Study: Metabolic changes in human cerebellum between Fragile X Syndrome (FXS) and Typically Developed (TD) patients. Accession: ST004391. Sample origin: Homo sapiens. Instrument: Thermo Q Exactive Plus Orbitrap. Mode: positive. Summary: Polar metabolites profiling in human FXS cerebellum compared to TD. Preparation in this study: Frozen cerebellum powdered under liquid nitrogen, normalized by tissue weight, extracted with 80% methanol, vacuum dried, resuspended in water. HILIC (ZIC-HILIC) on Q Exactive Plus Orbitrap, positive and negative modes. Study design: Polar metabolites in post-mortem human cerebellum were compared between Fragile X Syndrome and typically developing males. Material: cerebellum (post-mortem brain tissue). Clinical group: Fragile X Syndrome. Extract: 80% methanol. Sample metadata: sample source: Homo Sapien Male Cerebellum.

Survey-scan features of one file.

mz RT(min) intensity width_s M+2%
95.061 1.03 3.5e5 10 -
171.149 1.05 3.1e6 16 -
144.982 1.10 1.3e6 7 45
104.107 1.10 7.3e5 29 -
118.086 1.10 6.4e5 10 -
113.108 1.20 5.3e6 59 -
171.113 1.20 1.4e6 35 -
115.123 1.20 1.2e6 79 -
96.081 1.20 4.8e5 35 -
114.092 1.20 3.1e5 34 -
95.061 1.23 3.8e5 12 -
100.112 1.25 5.1e5 22 -
83.061 1.30 3.3e5 53 -
118.086 1.37 6.4e5 13 -
237.196 1.37 1.2e5 53 -
171.149 1.40 3.2e6 16 -
144.982 1.42 2.2e6 6 -
146.980 1.42 9.4e5 10 -
111.092 1.42 8.8e5 83 -
95.061 1.42 3.4e5 12 -
74.097 1.49 5.8e6 23 -
100.112 1.49 5.4e5 13 -
87.092 1.49 3.3e5 22 -
88.076 1.52 5.4e6 7 -
104.107 1.54 4.2e5 9 -
74.097 1.57 4.9e6 6 -
72.081 1.57 7.4e5 10 -
96.081 1.59 4.1e5 6 -
171.149 1.62 3.1e6 13 -
144.982 1.62 1.9e6 6 44
88.076 1.66 5.1e6 29 -
114.092 1.66 3.0e5 12 -
74.098 1.66 1.1e5 6 -
100.112 1.69 5.2e5 9 -
74.097 1.71 5.3e6 23 -
158.096 1.71 3.8e5 81 -
131.162 1.74 1.7e5 163 -
146.980 1.76 7.4e5 9 -
104.107 1.76 5.0e5 15 -
144.982 1.79 1.6e6 9 -
